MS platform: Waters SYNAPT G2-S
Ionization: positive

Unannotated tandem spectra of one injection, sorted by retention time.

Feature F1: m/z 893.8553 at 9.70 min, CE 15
828.8083=100.00
806.4845=91.31
109.8594=76.07
807.0464=63.67
870.1083=62.55
796.5223=58.79
881.1347=58.59
788.0389=55.03
827.5120=54.10
836.2506=53.42
775.6382=48.46
845.6804=42.99
878.5828=42.16
114.8903=41.04
879.5864=40.55
846.1313=39.72
865.6752=39.62
783.6545=38.04
786.0196=37.74
787.3886=36.72
858.0669=35.77
861.7597=35.77
830.6418=35.60
54.0158=34.94
125.8749=34.28
783.0027=33.42
786.0950=32.67
852.0392=31.71

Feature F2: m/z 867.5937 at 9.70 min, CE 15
835.9510=100.00
801.5190=79.84
744.1589=61.99
835.8770=59.91
766.7661=59.46
826.4245=58.73
844.2679=49.24
739.3550=46.77
791.7921=46.77
741.2065=44.30
768.6341=43.91
731.3792=43.35
630.3722=39.16
811.9794=38.97
850.4801=38.21
737.2569=36.30
757.2634=35.35
721.2834=35.18
863.6281=34.42
850.6653=34.03
751.7041=32.71
839.5500=32.31
860.0585=31.95
759.2184=31.75
120.0805=31.39
757.9852=30.80
671.8698=30.60
860.3810=29.28

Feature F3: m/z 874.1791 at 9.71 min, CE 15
735.1318=100.00
822.5833=87.84
728.7005=68.21
863.4372=68.21
866.1937=66.55
810.3552=66.31
845.8834=65.72
838.0041=64.65
868.0038=62.45
770.9232=61.33
854.5569=56.64
864.2794=56.35
837.2546=54.98
781.1395=51.66
757.3946=50.83
846.8752=50.83
870.0597=50.29
837.9122=49.44
746.7184=49.17
794.2786=48.34
70.0653=47.24
667.2407=46.14
728.0493=45.46
865.6895=44.19
788.0073=42.82
832.0677=42.53
130.1007=40.89
834.9756=40.82

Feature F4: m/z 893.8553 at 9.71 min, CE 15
851.2961=100.00
826.9838=85.84
863.0317=78.12
683.4362=73.10
150.8173=62.35
885.8102=62.21
884.5961=50.78
739.4034=49.93
865.5909=47.90
836.4576=46.61
874.3096=46.61
845.8452=45.29
839.9091=45.14
891.6828=43.70
882.1537=39.21
120.0811=37.30
350.9453=34.30
879.1720=34.30
870.8377=34.01
837.2635=33.86
840.9833=32.28
722.4017=30.54
604.3333=29.22
749.0490=29.08
865.7742=28.22
868.4564=28.22
846.5001=28.08
129.1027=27.93

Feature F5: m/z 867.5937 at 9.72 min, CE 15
740.5106=100.00
129.1029=78.61
86.0960=72.27
787.0849=72.27
864.1939=71.00
717.0817=64.89
750.9253=64.89
761.5153=64.89
849.2238=62.11
850.4346=58.25
830.1906=54.44
680.3280=52.93
808.1301=52.93
776.6013=52.44
677.4997=51.90
863.3604=51.66
851.2887=48.34
795.0141=47.83
635.2184=45.56
857.9374=39.53
747.3361=39.18
862.7172=38.94
644.0070=38.43
786.6648=38.43
860.1611=37.92
738.5507=37.16
354.1918=36.65
847.7972=36.38

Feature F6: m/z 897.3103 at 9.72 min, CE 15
894.5691=100.00
801.2791=64.89
881.5740=64.89
792.5917=53.27
843.4643=45.17
709.2367=44.78
860.6636=43.99
815.9587=43.38
890.3992=42.41
831.7509=42.02
879.0734=41.63
86.0967=39.16
687.6864=38.87
883.9337=38.26
888.2966=38.26
120.0814=37.28
719.9183=36.89
612.7646=35.89
705.4177=35.11
878.9760=34.72
781.1943=34.33
814.6913=33.33
783.0522=32.18
779.0571=31.76
803.9186=29.39
879.3109=29.20
827.6350=27.42
700.2340=27.22

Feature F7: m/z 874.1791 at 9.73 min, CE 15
813.4432=100.00
752.5156=85.74
691.0505=74.12
820.9067=71.24
815.9466=70.70
865.3115=68.36
761.0658=65.09
807.0375=63.57
828.5083=60.94
864.4020=60.16
823.7502=58.06
765.0522=56.74
865.2897=50.93
846.6596=49.34
869.6670=49.07
468.7783=48.29
808.5763=48.02
793.4651=46.17
129.1023=45.90
869.8653=43.02
571.7974=41.43
794.3958=41.43
136.0755=41.16
852.3165=40.89
645.0696=40.62
858.1450=40.62
84.0808=38.79
86.0962=36.87

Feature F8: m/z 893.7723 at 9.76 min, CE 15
829.8433=100.00
871.7126=99.72
806.3633=95.10
815.3186=90.13
886.8004=87.44
161.0797=86.09
852.6566=85.81
862.6775=76.37
837.6082=72.43
839.3152=70.12
822.1515=68.81
887.8676=60.43
102.8745=59.37
883.8208=57.81
99.9137=57.38
879.1184=52.73
820.3988=51.49
876.6577=51.17
338.8288=50.96
279.8561=50.67
73.8922=50.46
874.2650=49.01
800.9019=47.98
838.1656=47.66
827.0120=47.23
56.9246=46.10
781.8995=43.01
832.9896=41.02

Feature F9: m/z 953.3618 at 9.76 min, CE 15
938.2824=100.00
812.1723=94.44
945.7559=74.45
828.0464=72.07
939.9944=68.00
814.0682=65.81
939.6476=63.62
304.8235=59.90
891.1933=53.64
898.3267=52.78
911.0654=50.23
951.1556=50.08
120.0825=49.88
925.8731=47.03
947.0390=46.71
948.1957=46.36
899.0400=46.01
942.3559=45.19
938.9911=43.97
927.7267=43.31
810.6545=42.80
86.0961=41.28
953.3668=40.45
854.6490=39.42
904.9937=38.07
802.1718=37.89
129.1018=37.81
939.7916=37.23

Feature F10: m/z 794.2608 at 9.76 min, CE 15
761.7225=100.00
745.6123=81.98
752.6807=75.44
760.6262=68.16
792.2604=67.63
727.2406=57.96
86.0962=57.62
750.3299=54.59
120.0806=52.49
721.3952=52.20
774.1426=47.78
780.1792=47.78
672.7022=43.87
727.0240=43.60
129.1024=43.07
769.6917=42.82
636.2212=39.70
765.9551=37.87
201.1244=36.82
715.8931=35.77
772.3254=35.50
724.7219=34.99
792.6717=33.69
730.9601=32.91
699.0545=32.64
786.6712=32.64
701.2615=32.37
737.0876=31.32

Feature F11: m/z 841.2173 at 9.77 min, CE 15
136.0759=100.00
120.0815=99.41
839.1558=94.24
695.0422=79.74
771.8943=77.69
723.0751=77.34
815.3409=76.27
834.4255=75.93
836.6682=73.54
129.1019=73.05
828.7571=72.51
740.9626=71.83
757.3896=70.12
836.0323=70.12
798.5618=66.65
748.9023=66.31
824.6841=62.89
84.0809=60.84
821.7222=60.16
758.6179=59.47
762.6755=59.13
725.9417=58.40
816.7440=58.40
804.4589=57.37
836.0784=56.01
816.5611=55.66
740.8247=54.30
839.1761=53.96

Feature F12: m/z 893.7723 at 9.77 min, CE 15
866.4611=100.00
710.5527=96.01
881.9066=72.04
793.5290=65.17
820.3574=64.13
889.0873=63.95
842.0250=62.39
884.4492=61.74
563.8588=61.40
759.8813=60.24
884.5224=60.02
890.1970=53.74
892.2444=53.13
837.7601=50.77
891.5002=48.34
877.5600=47.24
873.4634=44.88
838.1061=44.48
863.6261=42.12
129.0672=40.34
571.8184=38.17
830.3076=37.98
873.8641=37.19
813.0334=36.82
893.7797=36.42
890.5054=35.62
733.2437=34.83
860.0485=33.66

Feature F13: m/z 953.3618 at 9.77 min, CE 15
941.0713=100.00
947.5759=66.65
938.8961=65.72
953.3591=64.16
951.5096=54.20
915.9019=51.90
862.3927=42.46
938.4350=39.77
120.0819=38.11
942.2751=36.57
894.0897=35.82
896.1198=35.16
951.0596=34.52
924.7267=33.37
923.8420=33.25
861.4651=33.13
949.1818=32.74
909.9979=31.84
951.1163=31.71
936.7372=31.47
868.0024=30.96
879.6654=30.18
799.6342=30.10
690.2816=29.66
745.5296=29.66
937.3303=28.91
907.9088=28.78
941.8941=28.39

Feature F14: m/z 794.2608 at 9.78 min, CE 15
717.4310=100.00
753.3961=82.42
667.8008=75.20
574.0784=73.78
526.4761=73.10
129.1024=67.58
619.0123=66.89
733.3718=58.94
770.5444=55.52
84.0815=54.83
791.9520=54.83
750.2725=53.81
120.0821=52.73
632.5632=46.90
767.9825=45.87
763.9136=45.51
717.9386=43.26
750.4189=43.12
624.2835=42.68
747.9968=42.41
529.6419=41.04
781.5978=41.04
630.5068=40.36
740.9609=40.36
91.0559=38.62
761.1194=38.62
547.4479=38.28
683.2917=37.60

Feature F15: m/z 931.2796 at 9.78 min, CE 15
907.3940=100.00
926.1301=76.51
905.1426=63.96
836.2175=53.56
908.1598=51.61
791.1715=44.80
854.0809=43.02
927.4797=41.97
872.5402=41.41
778.8871=41.04
731.1196=39.43
704.5241=37.45
929.7448=36.38
888.6795=36.21
901.5722=34.77
927.2609=33.52
920.0561=31.91
680.0104=30.30
828.4290=30.30
841.1666=28.86
911.4805=28.66
816.7742=28.32
895.7048=27.42
761.9919=27.25
879.6401=27.25
806.7039=26.88
862.3181=25.63
651.3416=25.44

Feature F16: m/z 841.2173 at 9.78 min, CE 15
835.6198=100.00
129.1036=73.97
120.0811=62.11
808.8141=53.71
724.9395=52.73
736.1129=52.05
818.3755=51.32
86.0972=50.83
781.8025=50.59
839.0251=50.59
835.3472=50.34
833.8362=50.10
795.3356=43.90
821.5773=43.65
839.6113=43.41
827.4450=43.16
790.2114=42.21
685.9537=41.97
820.9404=41.72
736.5606=41.48
791.0789=38.84
187.1437=38.60
807.3224=37.40
574.8712=35.74
838.6126=35.74
820.4258=34.52
799.4117=34.30
801.7804=33.57

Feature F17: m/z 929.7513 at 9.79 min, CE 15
858.6338=100.00
871.3339=92.63
921.0367=88.82
914.9493=86.72
902.7287=80.42
840.8287=80.22
879.3481=72.46
76.8721=68.12
910.4855=65.92
810.5231=64.21
835.2496=60.69
797.2755=59.42
825.1995=59.18
881.8110=57.67
927.6311=56.79
921.9314=54.64
104.0829=54.39
773.0234=54.30
825.6897=51.66
863.2999=51.66
821.4670=50.73
870.2302=50.29
863.4161=49.05
736.5126=48.97
816.7083=48.97
821.1028=47.07
882.3094=46.58
805.4626=46.24

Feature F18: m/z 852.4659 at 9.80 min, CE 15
634.4166=100.00
826.4306=89.45
813.1312=82.86
704.6827=62.26
800.4308=60.06
784.7965=56.88
638.9352=55.37
787.2036=55.37
687.3334=54.15
812.5786=53.91
763.4724=52.69
809.7555=50.98
822.5024=46.80
603.7209=46.56
779.4736=44.36
780.0707=44.36
786.4109=41.92
465.4388=40.94
761.4607=39.94
813.7417=39.94
812.4138=39.45
575.6190=38.48
784.7661=37.50
748.5333=37.01
829.4432=35.30
345.2078=34.33
689.5842=34.30
661.1809=34.06

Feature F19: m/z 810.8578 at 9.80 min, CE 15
496.5913=100.00
612.8506=91.02
567.4420=74.80
787.4187=70.07
136.0752=67.97
770.4253=63.23
683.3626=61.52
606.2829=58.11
780.8251=56.84
752.9450=56.01
757.6747=53.42
70.0641=52.88
762.4257=52.15
751.3928=50.88
258.1450=50.44
534.7723=50.44
793.8287=49.15
129.1022=48.71
799.9940=48.29
729.2684=46.58
755.3400=46.14
462.2949=45.73
761.4710=45.73
730.3878=45.29
780.9867=44.02
583.2722=43.16
645.7869=41.87
242.1219=41.46

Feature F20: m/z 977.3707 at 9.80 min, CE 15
780.4786=100.00
966.8931=72.27
930.9791=68.70
833.0881=64.50
900.8370=61.33
886.4691=59.96
937.7857=55.62
823.0873=52.44
714.0334=49.27
869.1873=45.87
873.6039=45.46
926.9212=44.41
937.1785=43.97
940.3111=43.97
931.3584=43.77
853.8062=43.14
964.4698=40.87
877.6919=40.60
955.0657=39.75
895.2473=39.33
970.9434=39.11
941.7458=38.89
970.9828=37.62
920.3199=36.57
921.6776=36.35
965.9650=36.16
886.9204=35.94
315.2136=35.30

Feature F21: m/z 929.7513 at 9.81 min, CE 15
903.1576=100.00
842.9874=80.27
824.0951=70.95
907.1024=57.91
889.4860=57.28
875.6985=51.56
913.3796=50.24
852.2997=39.79
911.3651=39.65
900.7584=34.91
908.2085=34.74
764.8182=34.42
777.2349=30.83
831.6708=30.66
120.0811=29.69
847.6932=29.37
913.4760=28.59
653.5989=27.42
761.7163=27.08
755.5562=26.93
818.5015=26.59
916.6094=26.59
876.4503=26.42
872.2756=26.27
827.9484=25.93
673.0015=24.63
876.8271=23.66
896.7983=23.17

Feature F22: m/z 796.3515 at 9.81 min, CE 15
790.9950=100.00
687.2692=77.64
153.1021=63.62
658.8028=59.86
129.1021=57.37
629.6615=51.51
720.0401=48.85
666.3186=46.22
772.5456=46.22
773.4084=45.46
693.0569=42.43
778.9723=41.67
792.4133=41.11
415.1686=39.77
756.1690=39.77
754.6795=39.01
86.0971=37.26
697.8254=37.11
582.7905=35.23
737.5812=34.47
784.2241=34.47
187.0992=33.33
634.3467=33.33
736.1362=32.20
738.9503=31.81
610.1633=31.45
790.6171=31.45
540.2779=30.69

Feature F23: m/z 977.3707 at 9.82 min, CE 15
973.1857=100.00
944.0272=72.31
973.7958=69.63
870.0973=67.58
151.8284=65.87
881.0891=59.28
802.8018=56.20
929.2053=53.12
692.3596=48.22
777.2166=40.58
974.0497=37.52
956.5442=36.67
786.2604=33.96
568.2077=33.62
826.3378=33.62
962.4914=31.91
848.3390=31.25
908.4359=28.69
948.7029=28.52
761.1923=28.17
840.3368=28.00
925.4315=27.17
957.3385=26.83
972.2243=26.49
862.1319=26.15
855.7140=25.81
757.9054=25.29
850.9451=24.79

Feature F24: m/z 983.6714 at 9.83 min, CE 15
879.9139=100.00
946.8436=96.39
948.8091=87.45
937.5308=85.30
870.9411=77.98
961.1630=75.20
964.3365=74.76
86.0328=74.46
928.3725=72.95
891.1431=72.51
833.9837=72.41
929.8542=71.24
848.3838=70.17
978.7266=70.02
969.7968=69.34
918.1657=65.04
875.1043=63.92
920.1512=63.38
925.9847=63.33
973.9900=63.23
964.2106=62.99
906.7345=62.79
825.1860=61.52
972.5573=61.18
823.3134=60.89
922.1708=59.96
813.1463=55.57
815.0538=53.08

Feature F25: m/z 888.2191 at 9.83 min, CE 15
869.0798=100.00
868.4451=59.62
851.0528=52.39
785.4277=50.73
788.5164=49.80
769.3406=49.63
766.8656=48.51
840.4191=45.00
745.5578=43.70
120.0811=41.48
830.3046=38.89
868.5380=37.60
773.4432=37.40
858.6965=36.84
886.0270=36.47
865.9545=35.74
865.2995=32.79
756.9866=30.57
870.3738=29.54
872.7921=28.34
833.3388=27.59
798.2302=27.03
860.0861=26.86
717.8945=26.12
781.1353=25.93
862.1017=25.73
787.0084=25.37
86.0972=24.63

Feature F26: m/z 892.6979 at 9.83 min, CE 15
814.9446=100.00
882.9660=93.07
717.4300=81.93
881.9038=80.62
831.5154=79.05
875.8644=76.66
883.8734=62.55
891.0272=62.06
876.6034=60.79
876.0372=57.28
870.5796=56.40
812.6038=53.52
871.2350=50.44
801.9345=49.56
696.3624=48.68
841.8391=46.26
666.4799=45.83
835.1512=44.48
799.6088=44.26
861.2659=42.94
890.5541=42.50
796.2423=42.07
842.7206=42.07
859.1649=40.75
814.1056=40.60
861.3908=38.99
890.4326=38.99
129.1032=38.77

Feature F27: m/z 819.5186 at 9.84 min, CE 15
509.0009=100.00
812.2885=96.00
746.1136=65.92
785.0781=62.45
793.6320=54.15
800.8695=53.03
815.0414=52.44
766.8922=47.00
689.5394=41.55
619.8514=41.26
645.3461=41.26
718.0297=39.55
739.2800=39.55
812.2359=37.52
536.6336=37.26
756.2228=36.67
624.9077=36.40
715.3412=36.40
710.4133=35.82
729.6968=34.96
736.7682=34.96
120.0810=34.38
815.5406=33.81
84.0805=32.47
804.3779=32.37
785.5039=32.08
812.8270=32.08
458.2011=31.52

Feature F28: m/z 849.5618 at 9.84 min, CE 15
794.3592=100.00
837.1152=94.92
129.1028=72.80
835.1379=63.28
701.5362=60.45
782.4103=60.45
709.6710=59.47
743.0826=58.84
636.8191=57.91
743.7448=54.74
820.1445=52.83
754.6036=50.93
766.2958=49.68
136.0765=47.14
836.5911=46.51
731.3544=44.63
770.5659=44.63
831.2949=43.04
215.1398=40.80
847.2731=40.50
120.0806=39.55
837.7310=38.92
600.7258=38.28
634.3263=38.28
817.4300=37.96
805.8328=37.65
693.7897=37.04
84.0814=34.50

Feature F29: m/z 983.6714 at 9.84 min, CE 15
862.0488=100.00
853.0720=77.20
960.0267=70.56
971.4389=65.33
288.2137=58.69
867.9326=54.15
882.6769=51.76
284.7371=49.63
903.5287=47.75
812.0508=47.27
936.9041=46.07
900.6991=43.70
907.8813=41.80
970.5951=41.80
959.2024=38.72
777.0812=38.23
887.7324=37.77
898.3127=37.77
900.3675=35.40
890.8177=34.91
943.7701=34.55
801.8177=33.96
816.8519=32.54
979.9665=31.59
882.9471=31.13
935.7283=31.13
971.9712=30.64
585.3276=30.40

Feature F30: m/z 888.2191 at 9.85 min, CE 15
762.7928=100.00
857.3566=78.08
886.5585=71.44
774.7897=59.13
844.2687=56.15
129.1030=55.37
762.5922=54.44
816.5079=53.71
792.0259=53.22
801.4307=48.78
643.1466=48.27
835.1971=46.07
699.2145=44.82
836.2631=40.89
817.6951=38.43
840.7969=38.18
70.0661=37.70
843.6536=37.43
807.0207=36.21
120.0809=36.06
880.8206=35.23
634.1777=33.74
793.7799=33.01
789.4326=32.03
872.1050=31.76
764.8464=30.79
627.7709=30.54
789.0392=30.30

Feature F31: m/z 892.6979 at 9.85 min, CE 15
870.5785=100.00
888.0214=85.11
870.7906=54.49
712.4950=48.41
811.9891=48.17
756.3271=46.90
129.1019=45.39
790.8027=42.63
778.3930=40.23
877.3648=39.84
849.3095=37.84
880.4668=37.84
884.0971=37.57
823.2294=35.30
792.7148=32.40
875.9974=31.40
852.2281=30.00
740.2525=29.76
742.2957=29.64
776.6528=28.49
888.9628=27.88
889.9672=27.12
890.7001=26.61
877.8060=25.46
731.9073=25.10
862.2117=25.10
874.5953=24.96
883.0239=24.72

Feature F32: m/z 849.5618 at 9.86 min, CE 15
842.0991=100.00
797.3304=47.31
780.5773=45.48
84.0809=43.82
120.0799=36.21
847.4452=36.01
129.1026=34.57
761.9980=33.74
839.8768=33.54
833.2748=31.88
748.9023=30.44
835.2148=29.64
807.1797=27.98
823.0523=27.37
621.0305=26.34
788.6404=26.34
823.5602=26.34
692.6223=25.32
715.3735=24.69
824.0011=24.28
702.0322=23.66
807.9018=23.25
702.1882=23.05
716.1362=22.84
696.3739=22.42
781.6221=22.42
773.0240=21.81
594.3802=21.61

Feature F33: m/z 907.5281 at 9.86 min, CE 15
904.8615=100.00
904.5988=72.61
862.2960=68.90
799.2075=61.82
890.2138=58.50
817.2593=57.57
812.8340=53.42
784.3802=49.39
879.5730=46.04
898.9043=40.97
315.1984=40.67
857.7118=40.67
833.8740=38.94
859.8755=38.67
861.3684=38.48
846.1557=37.33
774.1953=36.96
864.9475=36.25
837.0016=36.13
790.1547=35.99
65.0723=35.60
777.1678=35.33
837.0581=33.84
837.7325=33.45
164.9543=33.18
854.9916=32.71
893.4786=32.30
874.3671=31.84

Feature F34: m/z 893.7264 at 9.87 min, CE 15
767.2803=100.00
890.6650=96.73
819.4181=68.85
777.7245=68.16
892.0351=58.89
793.6444=57.81
891.3956=53.52
847.5683=50.59
739.1255=49.22
878.8583=47.68
884.9703=47.68
883.1446=47.34
692.8719=43.73
873.3217=41.48
726.6293=34.77
833.6448=34.08
850.2234=33.40
120.0804=32.89
86.0974=32.81
817.5705=32.69
874.5280=29.96
701.0515=29.79
591.4643=29.44
661.3918=29.44
764.8105=28.56
776.4168=27.88
783.4617=27.83
891.3491=27.54

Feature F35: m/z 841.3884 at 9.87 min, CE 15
778.1857=100.00
816.9519=96.97
830.5132=87.79
120.0808=55.13
749.9083=53.37
838.0244=51.86
839.3215=50.78
129.1026=49.78
830.5635=49.02
827.4238=47.92
84.0814=47.07
720.1104=45.31
834.8715=43.58
825.0012=42.26
735.6954=41.41
839.2031=40.31
528.7703=39.87
736.3412=38.99
766.6270=37.92
661.7137=37.70
759.5804=37.04
797.8292=37.04
583.2809=36.60
799.7887=36.38
525.2978=32.89
833.6504=32.69
779.1631=31.37
342.1312=30.93

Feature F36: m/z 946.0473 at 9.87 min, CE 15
836.5585=100.00
803.9911=86.72
916.3318=77.44
813.9810=75.59
926.0363=74.27
796.0050=69.78
676.5823=67.92
809.9901=62.60
856.6873=61.28
845.3177=58.35
825.3134=57.81
916.9046=55.96
885.7911=53.56
797.0497=52.78
896.9435=47.49
689.3645=45.36
918.1788=45.09
934.2657=42.97
701.7210=42.70
807.6473=42.70
874.1807=40.84
159.0928=40.58
841.6547=40.58
136.0768=39.60
876.8132=37.40
540.0978=36.60
926.7253=36.33
896.2020=35.28

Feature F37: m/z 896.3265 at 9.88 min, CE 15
806.1913=100.00
874.5298=80.22
869.4475=62.11
891.0889=57.08
765.2417=54.64
856.5837=51.61
815.9966=47.78
787.3330=44.36
126.8710=42.94
817.0201=40.11
891.0663=37.70
691.7618=37.30
860.2581=36.50
870.0052=36.08
758.6653=34.28
779.7173=34.08
84.0814=33.28
812.5908=33.28
807.6829=33.06
768.4127=32.86
776.7352=31.86
478.0898=31.25
879.7634=30.64
120.0800=30.59
662.5578=30.44
865.4795=30.25
775.9689=30.03
783.8634=29.83

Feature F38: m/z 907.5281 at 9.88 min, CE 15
839.6672=100.00
879.9273=84.38
388.4522=76.03
894.0254=71.29
897.4629=67.14
874.7286=61.57
807.9310=56.25
834.7806=53.08
872.6692=52.88
765.0505=46.34
905.2980=43.16
871.9077=41.99
855.1066=39.99
891.5991=39.99
120.0808=39.75
813.9687=39.21
902.8453=38.82
809.2924=38.21
129.1018=36.65
793.0640=36.43
893.4545=35.25
86.0971=33.67
876.5395=33.67
732.0977=32.28
653.3548=31.49
903.9829=31.30
864.5069=31.08
886.2549=30.88

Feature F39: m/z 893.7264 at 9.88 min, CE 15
887.4326=100.00
891.9777=93.75
766.6160=90.28
120.0813=85.21
833.0460=79.20
882.1860=75.73
819.9133=74.80
841.1448=70.90
893.7310=58.20
847.9762=57.52
811.0339=55.91
686.4894=50.83
866.9258=50.59
771.5479=50.34
732.1371=50.10
777.6129=48.95
136.0747=45.24
807.6456=41.58
616.1744=40.87
838.4737=40.19
836.5602=38.79
871.7256=37.40
825.4934=37.18
791.6785=35.79
827.4099=35.57
842.9874=34.86
863.3068=34.86
823.4490=34.18

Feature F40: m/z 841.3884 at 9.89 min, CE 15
798.8483=100.00
120.0814=98.46
797.5701=98.17
695.3247=85.71
84.0826=72.56
761.7953=68.61
599.8609=65.87
815.3110=64.15
786.9287=62.84
806.2777=61.58
831.3036=60.38
776.8843=58.23
714.7090=57.32
824.4910=52.74
70.0657=50.77
699.7308=47.26
705.7857=46.66
832.3034=46.66
836.6662=46.05
810.0510=45.74
136.0763=45.54
811.4883=45.43
614.0304=45.14
814.4674=44.23
720.4244=43.60
754.5381=43.31
785.5805=42.08
658.7302=41.77

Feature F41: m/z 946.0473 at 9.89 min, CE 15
887.8235=100.00
936.9962=95.75
752.1824=91.26
686.0137=73.44
882.9469=70.61
927.4641=67.77
926.6779=65.53
939.7667=65.53
351.8496=64.99
847.1872=61.57
829.9501=61.04
911.8556=60.74
836.8226=55.08
861.7612=54.25
870.5649=53.96
902.5185=52.83
868.8891=52.54
907.1713=52.25
917.0481=50.59
907.6801=50.29
891.7843=49.44
920.1861=49.44
859.3105=46.90
853.2904=46.04
771.8026=45.75
922.0767=44.36
861.3633=43.21
880.8206=43.21

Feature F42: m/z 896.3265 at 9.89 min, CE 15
843.4601=100.00
865.2765=84.38
872.2338=84.38
595.6199=72.59
894.5222=71.51
824.4905=70.81
760.2495=61.44
781.4066=61.44
814.1183=59.02
120.0803=58.16
777.8572=58.00
797.2256=55.90
648.0901=51.72
875.1764=48.60
871.2889=46.53
869.1093=44.45
792.6227=44.10
879.5732=43.75
870.9483=43.40
575.3539=41.65
654.7505=41.65
691.6698=41.30
827.1353=40.63
843.3936=39.93
841.1734=38.18
890.7630=38.18
70.0654=37.80
749.3717=36.46

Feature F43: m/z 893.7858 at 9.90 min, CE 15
105.9810=100.00
873.4706=95.36
884.9570=86.52
807.3889=70.31
858.9036=69.92
866.8162=66.85
860.2061=66.80
854.7136=65.43
834.3140=60.74
885.3487=59.47
127.8663=56.45
791.7556=55.22
892.1757=54.05
844.1680=52.54
851.8493=52.54
777.2972=51.46
836.6151=51.12
853.7913=48.05
886.2269=46.29
889.7435=44.24
891.2830=44.24
825.5389=42.92
854.9276=42.60
886.8406=41.14
813.2435=40.97
886.6201=40.82
834.6385=39.11
832.9655=38.21

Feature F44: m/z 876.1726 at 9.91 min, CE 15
860.7578=100.00
868.8716=50.24
874.2838=45.68
175.8400=44.41
810.5849=39.99
779.3092=38.89
826.9215=37.01
796.4189=36.38
802.2595=35.60
845.4995=33.69
566.1747=32.59
828.6753=31.81
742.2900=30.40
861.0140=28.98
844.5682=25.98
858.0311=24.41
750.4718=22.68
605.7076=21.73
627.6602=21.73
824.7280=21.42
677.6011=21.26
794.6423=20.95
136.0754=20.15
774.0576=20.00
194.9417=19.69
837.2410=19.06
782.8952=18.90
863.7223=18.90

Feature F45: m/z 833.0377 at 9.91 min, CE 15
676.8466=100.00
825.1766=97.75
773.0755=95.56
797.4331=91.06
523.6642=87.50
822.2748=86.62
720.2745=85.25
254.1188=81.25
698.4576=80.37
821.0969=79.44
673.1999=75.88
767.0756=75.00
159.0923=69.14
120.0804=58.06
701.3394=53.56
739.4399=53.12
658.9274=51.81
84.0812=49.56
623.3623=49.56
727.4778=48.66
475.0003=47.78
706.1647=47.78
830.6270=46.88
566.3062=46.44
773.4213=46.44
157.1414=45.97
746.9001=45.97
70.0663=45.53

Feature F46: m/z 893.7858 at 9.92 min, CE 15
845.4334=100.00
862.8608=91.80
888.2304=85.47
876.4337=82.72
842.6219=77.55
888.4647=77.55
871.2275=76.33
129.1012=76.11
819.6710=72.43
880.1685=71.82
820.4538=69.07
793.4305=65.44
816.3605=63.40
864.4631=61.20
819.7708=60.32
878.1678=60.32
86.0968=57.84
886.8533=55.75
721.9581=55.45
712.7743=53.94
840.4440=53.03
833.9436=52.12
853.4758=51.21
836.3626=49.39
828.1152=48.79
870.7385=48.18
889.2760=45.16
864.9161=44.25

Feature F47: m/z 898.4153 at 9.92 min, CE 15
894.4178=100.00
873.8900=54.74
896.1076=50.63
716.3966=43.31
872.0288=41.53
895.5363=39.09
332.3913=38.77
880.5526=36.16
892.4727=35.84
710.1485=35.01
797.1047=32.25
880.8428=31.76
872.7404=30.79
687.1735=28.66
796.3977=28.49
884.1348=28.34
613.0648=27.51
828.8578=26.71
886.2368=26.22
769.6664=24.43
867.6063=22.80
817.4199=22.47
892.7567=21.98
753.6276=21.83
120.0823=21.50
84.0456=21.29
700.3673=20.68
729.8538=20.68

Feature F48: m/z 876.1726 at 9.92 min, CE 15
846.8370=100.00
873.7764=96.68
856.4941=95.95
817.0977=90.09
120.0802=81.30
694.9266=76.17
809.8965=75.44
723.0574=71.78
332.6925=59.33
840.2501=58.25
779.0459=57.13
770.1528=54.59
855.8990=53.86
840.4308=52.93
774.8470=51.66
727.5339=51.27
744.4649=50.54
829.8030=48.34
70.0672=47.61
872.1271=47.61
870.4678=43.95
656.8578=43.58
727.3926=43.58
718.6213=43.21
728.5923=42.85
511.7544=41.75
720.7519=40.65
503.0078=39.18

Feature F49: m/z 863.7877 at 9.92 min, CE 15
785.0600=100.00
751.2118=95.90
776.0471=91.41
799.8972=85.64
815.0108=80.76
748.3742=80.32
758.0600=72.95
761.0684=65.97
739.1660=63.53
849.2047=62.30
110.0720=61.08
782.4073=58.64
652.8615=56.98
737.3917=56.54
733.8800=56.15
823.9594=56.15
839.2664=55.32
129.1035=54.83
773.9907=54.49
778.4379=53.71
675.7263=51.22
789.2708=50.83
802.4291=50.39
653.8840=48.36
808.9505=48.36
847.4235=48.36
861.8804=47.95
600.3344=47.53

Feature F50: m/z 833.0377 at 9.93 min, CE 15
783.6212=100.00
129.1020=82.57
682.8965=65.67
802.0588=54.20
624.1799=50.59
136.0762=46.29
732.8639=45.78
804.0221=41.87
724.8124=39.45
619.9591=37.96
775.2863=37.96
749.3979=37.35
681.3735=37.04
808.8088=37.04
810.7050=36.74
782.7712=36.13
751.7222=34.94
828.4432=34.03
803.4227=31.93
816.2056=31.93
830.6837=31.62
735.3772=31.32
661.9286=30.71
476.2712=30.42
412.2483=29.22
120.0788=28.66
728.2085=28.00
84.0809=27.71

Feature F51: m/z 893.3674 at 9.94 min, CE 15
884.7847=100.00
860.7912=77.93
811.6755=77.69
852.2996=73.44
823.1356=72.27
851.6271=68.41
874.3371=58.74
825.4573=56.98
865.4594=55.13
798.4516=54.44
825.5241=53.86
851.1676=52.83
829.7894=50.15
857.0826=49.90
870.6495=49.88
415.1499=48.61
881.6475=47.92
863.0691=45.14
794.1781=44.04
711.8293=42.94
858.2617=41.58
836.3375=39.55
554.3037=39.31
836.8204=38.89
776.4620=34.84
872.0544=34.57
890.2762=34.33
763.8169=33.30
